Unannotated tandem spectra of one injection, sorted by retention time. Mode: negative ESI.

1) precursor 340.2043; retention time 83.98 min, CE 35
166.108 11
182.990 15
189.122 100
206.948 18
208.145 84
241.905 19
257.177 40
286.299 12
322.294 100
324.390 16

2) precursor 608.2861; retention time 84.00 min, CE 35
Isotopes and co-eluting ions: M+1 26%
346.212 100

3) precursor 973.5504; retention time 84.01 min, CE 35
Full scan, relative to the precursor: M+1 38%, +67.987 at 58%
453.512 88
487.392 86
512.217 57
785.733 100
787.962 61
838.005 76
919.885 55
926.995 45
929.378 42
937.554 51

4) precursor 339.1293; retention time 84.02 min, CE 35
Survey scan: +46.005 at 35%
161.023 12
182.951 7
191.091 5
207.116 98
295.174 8
321.340 100
323.355 18

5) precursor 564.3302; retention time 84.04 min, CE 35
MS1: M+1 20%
269.029 6
270.084 7
504.340 100

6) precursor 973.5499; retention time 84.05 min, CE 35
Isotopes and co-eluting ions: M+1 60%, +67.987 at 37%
452.432 100
624.148 48
715.806 27
825.325 59
838.623 32
848.698 40
852.021 75
881.439 26
895.193 97
942.424 52

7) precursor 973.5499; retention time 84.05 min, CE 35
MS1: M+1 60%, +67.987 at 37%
327.926 49
800.302 85
827.460 43
828.584 27
862.997 55
882.329 100
910.021 24
916.067 45
950.715 33
957.220 70

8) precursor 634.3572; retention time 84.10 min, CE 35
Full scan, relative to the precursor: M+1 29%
290.199 15
452.282 100
471.258 25
500.847 23
504.705 16
505.504 20
588.031 29
616.380 64
617.267 50
617.909 39

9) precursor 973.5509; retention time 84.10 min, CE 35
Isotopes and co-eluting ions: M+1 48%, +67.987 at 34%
300.373 100
452.367 55
453.211 66
628.694 34
798.699 69
891.603 52
901.997 28
928.856 26
941.857 24
956.547 51

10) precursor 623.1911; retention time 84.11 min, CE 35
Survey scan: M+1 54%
339.226 6
459.210 30
503.116 100

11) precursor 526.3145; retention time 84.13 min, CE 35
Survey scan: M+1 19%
466.342 100

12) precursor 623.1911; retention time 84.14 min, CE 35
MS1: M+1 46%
339.184 8
459.231 31
503.142 100

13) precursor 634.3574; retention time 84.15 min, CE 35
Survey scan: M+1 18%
379.299 17
423.042 27
452.373 100
467.040 14
503.903 17
588.274 34
590.501 30
598.677 27
616.035 24
617.225 39

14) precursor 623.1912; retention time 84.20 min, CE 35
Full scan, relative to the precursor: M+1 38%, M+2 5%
339.188 5
459.247 26
460.343 13
503.115 100
504.128 38

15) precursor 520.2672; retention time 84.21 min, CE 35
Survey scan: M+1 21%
152.966 8
433.380 100

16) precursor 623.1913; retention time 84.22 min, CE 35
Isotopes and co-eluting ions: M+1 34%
459.236 24
460.217 9
503.115 100
504.127 27

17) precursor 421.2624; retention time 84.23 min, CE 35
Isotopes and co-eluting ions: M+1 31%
267.300 7
325.262 36
339.147 35
357.313 100
374.920 13
375.809 5
377.243 10
389.440 7
391.067 6
403.324 34

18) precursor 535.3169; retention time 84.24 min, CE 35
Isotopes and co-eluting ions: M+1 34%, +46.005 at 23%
389.275 6
491.416 100
517.429 8

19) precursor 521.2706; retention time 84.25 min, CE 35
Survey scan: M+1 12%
152.985 11
433.295 42
434.359 100

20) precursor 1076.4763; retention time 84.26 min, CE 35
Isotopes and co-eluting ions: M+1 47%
527.276 42
538.539 30
671.457 22
709.214 59
776.674 75
848.887 16
913.374 100
958.267 56

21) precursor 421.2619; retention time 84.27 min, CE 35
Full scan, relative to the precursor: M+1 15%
152.991 5
269.021 6
306.204 8
325.269 39
339.247 34
341.317 19
357.349 100
375.306 20
393.435 5
403.372 26

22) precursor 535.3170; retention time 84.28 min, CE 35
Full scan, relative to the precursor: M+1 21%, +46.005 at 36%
389.362 10
415.196 6
491.479 100
499.532 5
517.114 7

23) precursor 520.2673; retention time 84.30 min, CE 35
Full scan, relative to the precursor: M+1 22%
152.974 9
433.490 47
434.334 100
453.397 5

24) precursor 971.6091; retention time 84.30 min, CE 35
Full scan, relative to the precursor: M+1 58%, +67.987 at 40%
452.408 100
803.548 5
833.639 11
845.367 8

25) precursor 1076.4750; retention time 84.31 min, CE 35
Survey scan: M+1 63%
476.677 24
635.246 41
736.977 64
746.509 57
762.146 12
938.190 53
974.384 99
1006.351 100
1030.580 14
1032.160 49

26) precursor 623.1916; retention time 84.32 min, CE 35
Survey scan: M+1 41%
459.410 9
460.365 22
461.329 9
503.206 40
504.147 100
505.215 27

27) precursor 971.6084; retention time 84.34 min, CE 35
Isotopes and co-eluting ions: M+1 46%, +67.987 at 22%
452.319 100
902.226 8

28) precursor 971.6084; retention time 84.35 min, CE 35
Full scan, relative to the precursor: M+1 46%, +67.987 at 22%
452.333 100
453.318 69
876.550 5
929.854 5

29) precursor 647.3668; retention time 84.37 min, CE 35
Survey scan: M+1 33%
279.268 5
504.429 100
559.147 7
563.315 5
601.267 19
629.248 4

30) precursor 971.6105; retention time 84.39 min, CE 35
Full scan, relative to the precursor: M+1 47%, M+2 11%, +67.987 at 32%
452.307 100
453.245 29
561.178 5
784.332 6
853.262 10

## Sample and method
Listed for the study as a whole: Petroselinum crispum, blank sample
Acquired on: LTQ-FT (Thermo Fisher Scientific)
Sample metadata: organism: Petroselinum crispum; treatment: cultivation shelf grown; cultivar: Paramount; tissue: root
Data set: LC-MS analysis of parsley
Accession: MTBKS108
